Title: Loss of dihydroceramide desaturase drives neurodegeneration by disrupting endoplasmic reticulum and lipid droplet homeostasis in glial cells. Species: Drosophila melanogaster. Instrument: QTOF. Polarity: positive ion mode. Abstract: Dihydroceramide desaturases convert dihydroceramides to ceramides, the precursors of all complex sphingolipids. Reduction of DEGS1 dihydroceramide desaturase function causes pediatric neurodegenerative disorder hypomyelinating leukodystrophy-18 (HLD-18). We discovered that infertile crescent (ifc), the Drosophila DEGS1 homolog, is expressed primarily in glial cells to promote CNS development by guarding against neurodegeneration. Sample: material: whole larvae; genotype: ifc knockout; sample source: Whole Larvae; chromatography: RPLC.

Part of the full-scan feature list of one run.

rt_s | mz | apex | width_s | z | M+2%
35 | 368.426 | 1.1e5 | 1 | 1 | 4
35 | 130.109 | 2.1e4 | 36 | 1 | -
35 | 340.394 | 9.9e3 | 1 | - | -
35 | 932.788 | 9.8e3 | 1 | 1 | -
36 | 201.102 | 2.5e4 | 7 | 1 | -
37 | 117.147 | 1.0e4 | 42 | - | -
38 | 200.094 | 1.4e4 | 10 | - | -
39 | 102.128 | 2.8e6 | 41 | - | -
40 | 88.112 | 4.8e5 | 41 | - | -
42 | 116.144 | 1.2e5 | 42 | - | -
44 | 89.115 | 2.9e4 | 37 | 1 | -
45 | 103.131 | 1.8e5 | 41 | - | -
49 | 141.113 | 2.1e4 | 35 | - | -
52 | 103.955 | 1.6e4 | 31 | - | -
53 | 130.159 | 1.3e4 | 40 | - | -
62 | 198.953 | 1.0e4 | 39 | - | -
63 | 352.935 | 1.3e4 | 38 | - | -
63 | 1053.686 | 9.9e3 | 6 | 1 | -
66 | 176.971 | 3.8e4 | 42 | - | -
66 | 1162.184 | 1.0e4 | 10 | 2 | -
66 | 1551.665 | 1.0e4 | 6 | 3 | -
67 | 1162.309 | 1.3e4 | 8 | - | -
69 | 1281.356 | 1.0e4 | 7 | - | -
70 | 1214.974 | 1.4e4 | 6 | - | -
70 | 1210.779 | 3.2e4 | 6 | 1 | -
70 | 1210.377 | 2.4e4 | 7 | 1 | -
70 | 1210.979 | 2.2e4 | 5 | - | -
70 | 1210.176 | 1.4e4 | 7 | 1 | -
70 | 1215.174 | 1.3e4 | 6 | - | -
70 | 1281.169 | 1.2e4 | 6 | 1 | -
70 | 1215.374 | 9.8e3 | 6 | - | -
71 | 1210.578 | 3.1e4 | 6 | 1 | -
71 | 1264.760 | 1.8e4 | 6 | 1 | -
71 | 1268.367 | 1.2e4 | 6 | 1 | 61
71 | 1214.774 | 1.1e4 | 6 | 1 | -
71 | 1517.225 | 1.1e4 | 6 | 1 | 32
71 | 1264.961 | 1.8e4 | 6 | 1 | -
71 | 1264.562 | 1.3e4 | 6 | 1 | 19
71 | 1265.163 | 1.3e4 | 6 | 1 | -
71 | 1268.167 | 1.2e4 | 5 | 1 | 75
71 | 1584.704 | 1.2e4 | 6 | 2 | -
71 | 1580.447 | 1.1e4 | 6 | 2 | -
71 | 1265.361 | 1.1e4 | 6 | 1 | -
76 | 646.313 | 1.1e4 | 3 | 3 | -
76 | 912.418 | 1.0e4 | 5 | 2 | -
77 | 968.960 | 3.6e4 | 4 | 2 | -
77 | 608.089 | 3.3e4 | 3 | 1 | -
77 | 204.087 | 1.1e4 | 3 | - | -
77 | 768.122 | 1.1e4 | 4 | 1 | 15
78 | 485.359 | 2.0e4 | 4 | 1 | -
78 | 464.081 | 1.9e4 | 3 | 1 | -
78 | 613.159 | 1.8e4 | 4 | 1 | 13
78 | 664.117 | 1.2e5 | 3 | 1 | 14
78 | 403.253 | 1.3e4 | 4 | - | -
78 | 384.773 | 1.2e4 | 4 | 2 | -
79 | 427.095 | 3.6e4 | 3 | 1 | 10
79 | 428.037 | 3.2e4 | 3 | 1 | -
79 | 375.224 | 2.5e4 | 3 | 1 | -
79 | 369.250 | 1.8e4 | 4 | 1 | -
79 | 489.115 | 1.7e4 | 3 | 1 | -
79 | 332.563 | 1.3e4 | 2 | 2 | -
79 | 542.069 | 1.1e4 | 3 | - | -
79 | 262.048 | 4.7e5 | 3 | 1 | 2
79 | 348.071 | 2.3e5 | 2 | 1 | 2
79 | 216.043 | 1.4e5 | 3 | 1 | -
79 | 523.087 | 4.3e4 | 2 | 1 | -
79 | 522.078 | 4.3e4 | 2 | - | -
79 | 136.063 | 3.3e4 | 3 | - | -
79 | 246.181 | 3.0e4 | 4 | 1 | -
79 | 199.016 | 2.1e4 | 3 | - | -
79 | 291.130 | 1.8e4 | 3 | - | -
79 | 277.140 | 1.6e4 | 2 | - | -
79 | 351.177 | 1.4e4 | 2 | - | -
79 | 276.119 | 1.4e4 | 2 | - | -
79 | 245.021 | 1.3e4 | 3 | - | -
79 | 296.098 | 1.3e4 | 2 | - | -
79 | 335.074 | 1.3e4 | 3 | - | -
79 | 291.153 | 1.3e4 | 3 | - | -
79 | 278.087 | 1.2e4 | 2 | - | -
79 | 1124.027 | 1.1e4 | 2 | 2 | -
79 | 206.153 | 1.1e4 | 2 | 2 | -
80 | 258.111 | 2.2e5 | 2 | 1 | 2
80 | 309.166 | 1.1e5 | 3 | 1 | 3
80 | 98.984 | 7.0e4 | 3 | - | -
80 | 266.160 | 5.4e4 | 3 | 1 | -
80 | 189.160 | 5.2e4 | 3 | 1 | -
80 | 308.092 | 4.8e4 | 2 | 1 | -
80 | 233.150 | 2.5e4 | 3 | - | -
80 | 361.173 | 2.4e4 | 1 | - | -
80 | 266.124 | 2.1e4 | 2 | - | -
80 | 127.039 | 2.0e4 | 3 | - | -
80 | 243.027 | 1.8e4 | 3 | - | -
80 | 434.061 | 1.7e4 | 2 | - | -
80 | 225.016 | 1.6e4 | 3 | - | -
80 | 522.203 | 1.5e4 | 3 | 1 | -
80 | 319.161 | 1.4e4 | 3 | 1 | -
80 | 173.021 | 1.3e4 | 2 | - | -
80 | 109.028 | 1.1e4 | 3 | - | -
80 | 276.156 | 1.1e4 | 3 | - | -
80 | 184.074 | 8.6e5 | 2 | 1 | 1
80 | 217.130 | 3.1e5 | 2 | 1 | 4
80 | 84.081 | 8.6e4 | 3 | 1 | -
80 | 130.093 | 6.4e4 | 3 | 1 | -
80 | 161.129 | 4.3e4 | 3 | - | -
80 | 283.019 | 3.8e4 | 2 | - | -
80 | 203.149 | 3.6e4 | 3 | - | -
80 | 125.000 | 3.3e4 | 2 | - | -
80 | 123.055 | 3.2e4 | 4 | 1 | -
80 | 170.093 | 2.8e4 | 2 | 1 | -
80 | 255.097 | 1.5e4 | 3 | 1 | -
80 | 689.211 | 1.3e4 | 2 | 1 | -
80 | 130.120 | 1.3e4 | 2 | - | -
80 | 80.973 | 1.1e4 | 3 | - | -
80 | 282.120 | 1.0e4 | 3 | - | -
80 | 604.164 | 1.0e4 | 2 | - | -
81 | 175.120 | 1.3e6 | 3 | 1 | 1
81 | 162.113 | 3.1e5 | 5 | 1 | 1
81 | 284.030 | 6.2e4 | 2 | 1 | -
81 | 188.176 | 5.6e4 | 3 | - | -
81 | 358.186 | 4.8e4 | 2 | - | -
81 | 527.159 | 4.7e4 | 3 | 1 | 6
81 | 159.161 | 2.1e4 | 5 | - | -
81 | 158.092 | 2.1e4 | 4 | - | -
81 | 245.161 | 1.1e4 | 7 | - | -
81 | 100.076 | 1.1e4 | 4 | - | -
81 | 206.056 | 1.8e5 | 4 | 1 | 1
81 | 548.172 | 5.5e4 | 2 | 1 | 4
81 | 280.092 | 4.5e4 | 3 | 1 | -
81 | 197.101 | 4.3e4 | 2 | - | -
81 | 360.150 | 3.7e4 | 10 | - | -
81 | 238.045 | 2.0e4 | 5 | 1 | -
81 | 146.982 | 1.9e4 | 4 | - | -
81 | 306.012 | 1.9e4 | 3 | - | -
81 | 195.003 | 1.4e4 | 3 | - | -
81 | 539.218 | 1.2e4 | 1 | - | -
81 | 305.001 | 1.1e4 | 3 | - | -
81 | 296.066 | 9.8e3 | 7 | 1 | -
82 | 104.107 | 2.6e6 | 4 | 1 | -
82 | 228.037 | 1.7e4 | 4 | 1 | -
82 | 433.093 | 1.7e4 | 4 | 1 | -
82 | 239.112 | 1.6e4 | 2 | 1 | 12
82 | 219.084 | 1.2e4 | 2 | - | -
83 | 365.106 | 7.2e5 | 5 | 1 | 3
83 | 118.122 | 2.1e4 | 5 | 1 | -
83 | 146.117 | 1.6e4 | 6 | - | -
83 | 164.930 | 1.3e4 | 3 | - | -
83 | 80.947 | 9.9e3 | 3 | - | -
83 | 204.123 | 1.4e5 | 10 | 1 | -
83 | 169.058 | 3.9e4 | 6 | 1 | -
83 | 423.064 | 3.2e4 | 4 | 1 | 36
83 | 85.028 | 2.0e4 | 12 | - | -
84 | 222.029 | 4.0e4 | 12 | 1 | 9
84 | 191.040 | 3.1e4 | 5 | - | -
84 | 439.038 | 1.8e4 | 5 | 1 | 48
85 | 381.079 | 1.2e5 | 6 | 1 | 10
85 | 84.044 | 5.8e4 | 9 | - | -
85 | 147.076 | 2.7e4 | 9 | - | -
85 | 207.014 | 1.4e4 | 6 | - | -
86 | 130.049 | 7.8e4 | 9 | - | -
86 | 291.070 | 2.1e4 | 5 | 1 | -
86 | 226.044 | 1.5e4 | 4 | - | -
86 | 203.052 | 1.0e4 | 5 | - | -
86 | 160.034 | 2.3e4 | 5 | 1 | -
87 | 307.043 | 6.2e4 | 5 | 1 | 8
87 | 136.075 | 3.8e4 | 7 | - | -
87 | 165.054 | 3.4e4 | 6 | - | -
87 | 102.054 | 1.6e4 | 8 | - | -
87 | 182.080 | 5.0e4 | 7 | 1 | -
87 | 137.045 | 2.2e4 | 3 | - | -
87 | 123.044 | 1.7e4 | 4 | 1 | -
87 | 396.105 | 1.4e4 | 4 | 1 | 13
88 | 116.070 | 7.6e5 | 7 | 1 | -
88 | 118.085 | 4.5e4 | 7 | 1 | -
88 | 178.058 | 4.3e4 | 12 | - | -
88 | 241.154 | 2.7e4 | 9 | 1 | -
88 | 389.110 | 2.4e4 | 5 | 1 | 14
88 | 205.096 | 1.3e4 | 8 | 1 | -
89 | 86.095 | 2.4e5 | 5 | 1 | -
89 | 132.101 | 1.1e5 | 5 | 1 | 1
89 | 120.080 | 1.0e5 | 5 | 1 | -
89 | 166.085 | 5.1e4 | 5 | 1 | -
89 | 147.112 | 4.0e4 | 9 | - | -
89 | 188.070 | 2.8e4 | 5 | 1 | -
89 | 103.053 | 1.7e4 | 8 | - | -
89 | 194.032 | 1.5e4 | 10 | - | -
89 | 261.058 | 1.5e4 | 9 | - | -
89 | 229.153 | 1.2e4 | 8 | 1 | -
90 | 220.117 | 2.9e4 | 4 | 1 | -
90 | 277.104 | 2.6e4 | 5 | 1 | 9
90 | 95.058 | 1.7e4 | 5 | - | -
90 | 258.073 | 1.7e4 | 4 | 1 | -
90 | 261.130 | 1.5e4 | 5 | - | -
90 | 217.104 | 6.1e4 | 7 | - | -
90 | 195.122 | 5.1e4 | 8 | - | -
90 | 233.078 | 4.9e4 | 4 | 1 | 11
90 | 242.099 | 2.9e4 | 4 | 1 | -
90 | 173.078 | 2.4e4 | 7 | 1 | -
90 | 151.096 | 1.4e4 | 7 | - | -
90 | 239.148 | 1.2e4 | 8 | - | -
90 | 89.059 | 1.1e4 | 8 | - | -
